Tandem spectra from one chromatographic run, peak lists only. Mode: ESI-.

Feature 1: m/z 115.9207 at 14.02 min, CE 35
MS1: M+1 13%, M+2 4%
99.925 / 1000, 115.920 / 282

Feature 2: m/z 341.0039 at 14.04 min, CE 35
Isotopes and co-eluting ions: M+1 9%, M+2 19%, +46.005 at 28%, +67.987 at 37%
57.034 / 33, 59.014 / 36, 87.009 / 57, 92.996 / 56
102.933 / 111, 102.949 / 48, 116.928 / 61, 118.894 / 65
130.940 / 35, 146.938 / 37, 204.989 / 58, 216.989 / 1000
232.984 / 41, 236.995 / 405, 252.989 / 54, 254.986 / 46
257.001 / 39, 280.984 / 34, 320.996 / 41

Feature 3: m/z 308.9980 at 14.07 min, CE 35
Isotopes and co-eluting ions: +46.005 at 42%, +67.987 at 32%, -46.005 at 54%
92.995 / 31, 96.960 / 263, 116.995 / 31, 154.992 / 62
181.007 / 34, 182.987 / 38, 197.876 / 32, 200.997 / 42
204.989 / 1000, 217.788 / 34, 220.984 / 44, 224.995 / 105
228.990 / 98, 268.983 / 75

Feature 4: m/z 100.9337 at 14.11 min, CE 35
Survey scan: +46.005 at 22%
41.003 / 103, 57.034 / 245, 83.931 / 1000, 100.933 / 732

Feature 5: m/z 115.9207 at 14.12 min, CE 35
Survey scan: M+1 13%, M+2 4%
99.925 / 1000, 115.920 / 250

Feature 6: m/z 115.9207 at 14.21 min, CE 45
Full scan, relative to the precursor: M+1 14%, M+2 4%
83.931 / 50, 99.925 / 1000, 115.920 / 49

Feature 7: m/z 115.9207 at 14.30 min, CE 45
83.931 / 45, 99.925 / 1000, 115.920 / 50

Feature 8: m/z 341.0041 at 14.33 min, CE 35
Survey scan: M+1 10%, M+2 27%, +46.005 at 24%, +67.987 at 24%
57.034 / 36, 59.014 / 57, 68.995 / 38, 87.008 / 48
92.995 / 41, 102.933 / 200, 102.948 / 45, 108.990 / 31
116.928 / 47, 118.894 / 70, 130.939 / 50, 146.923 / 62
180.989 / 61, 192.989 / 34, 194.987 / 38, 214.993 / 36
216.989 / 1000, 232.985 / 49, 236.995 / 500, 240.989 / 43
252.990 / 49, 254.985 / 34, 255.197 / 57, 257.772 / 32
280.984 / 50

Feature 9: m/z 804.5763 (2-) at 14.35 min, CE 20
255.232 / 31, 281.247 / 32, 744.552 / 1000, 745.556 / 146
804.573 / 175

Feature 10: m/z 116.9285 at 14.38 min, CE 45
99.925 / 1000, 116.928 / 57

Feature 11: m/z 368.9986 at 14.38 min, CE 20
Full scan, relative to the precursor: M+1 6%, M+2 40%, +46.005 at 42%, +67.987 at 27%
112.985 / 112, 116.928 / 205, 198.998 / 138, 205.007 / 168
216.989 / 142, 225.014 / 349, 232.059 / 109, 236.995 / 164
244.984 / 492, 245.020 / 354, 264.990 / 1000, 265.026 / 174
284.996 / 409, 311.150 / 130, 328.983 / 149, 348.990 / 132
354.760 / 111, 368.996 / 145

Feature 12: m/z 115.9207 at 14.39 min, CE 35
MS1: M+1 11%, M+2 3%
99.925 / 1000, 115.920 / 248

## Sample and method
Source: Homo sapiens
MS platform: Thermo Orbitrap Fusion Lumos Tribrid
Preparation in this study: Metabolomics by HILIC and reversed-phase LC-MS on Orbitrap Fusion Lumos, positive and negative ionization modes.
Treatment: rapamycin (mTOR inhibitor)
Health: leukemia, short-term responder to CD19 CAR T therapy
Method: reversed-phase negative mode
Material: CAR-T cells
Project: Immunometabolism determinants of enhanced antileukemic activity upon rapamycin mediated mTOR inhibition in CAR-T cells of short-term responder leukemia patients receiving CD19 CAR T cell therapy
